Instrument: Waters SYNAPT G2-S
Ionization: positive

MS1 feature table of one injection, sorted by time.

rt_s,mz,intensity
719,426.831,2.2e2
719,291.161,1.9e2
719,277.175,1.7e2
723,110.072,7.4e2
723,150.128,5.8e2
723,669.465,4.0e2
723,118.066,3.1e2
723,110.061,2.4e2
727,414.269,4.9e2
727,469.325,4.1e2
727,666.988,3.6e2
727,258.139,3.4e2
727,759.220,3.2e2
727,133.077,3.1e2
727,338.108,3.0e2
727,249.182,2.5e2
727,421.235,2.4e2
727,229.067,2.3e2
727,363.249,2.3e2
727,267.120,2.0e2
727,573.851,1.9e2
727,228.268,1.7e2
727,126.066,1.7e2
727,174.102,1.7e2
727,193.109,1.6e2
727,457.270,1.5e2
730,301.075,1.3e3
730,236.167,6.0e2
730,259.115,4.4e2
730,180.112,4.0e2
730,261.145,3.9e2
730,259.094,3.4e2
730,760.221,2.9e2
730,781.145,2.7e2
730,361.244,2.7e2
730,329.158,2.6e2
730,116.053,2.6e2
730,153.103,2.6e2
730,177.139,2.2e2
730,405.173,2.0e2
730,758.213,1.9e2
730,685.195,1.7e2
735,174.083,9.3e2
735,758.225,3.0e2
735,171.063,3.0e2
735,453.851,2.2e2
735,246.104,2.2e2
735,309.167,2.0e2
735,122.073,2.0e2
735,184.980,1.8e2
738,251.126,4.8e2
738,194.129,3.3e2
738,152.108,2.9e2
738,241.105,2.8e2
738,179.127,2.6e2
738,237.111,1.9e2
738,180.101,1.8e2
738,156.987,1.6e2
743,231.145,2.6e2
743,429.318,2.5e2
743,137.071,2.0e2
743,368.425,2.0e2
743,464.892,2.0e2
743,291.190,1.9e2
743,331.224,1.7e2
746,229.106,4.2e2
746,350.257,3.4e2
746,231.139,2.4e2
746,427.848,2.2e2
746,226.218,1.8e2
746,248.870,1.5e2
751,315.178,1.0e3
751,341.265,5.6e2
751,235.130,4.6e2
751,231.118,2.9e2
751,139.088,2.8e2
751,293.208,2.5e2
751,182.191,2.1e2
751,208.133,2.0e2
751,104.071,1.9e2
751,308.208,1.8e2
751,303.140,1.6e2
751,284.911,1.3e2
754,467.204,1.5e3
754,187.126,1.2e3
754,175.133,5.5e2
754,150.103,5.1e2
754,130.066,5.0e2
754,245.134,4.1e2
754,252.196,2.5e2
754,214.110,2.0e2
754,267.157,1.9e2
758,144.081,6.4e2
758,354.285,6.1e2
758,226.161,5.0e2
758,317.137,4.7e2
758,385.296,3.7e2
758,262.113,3.6e2
758,325.269,3.4e2
758,231.125,2.9e2
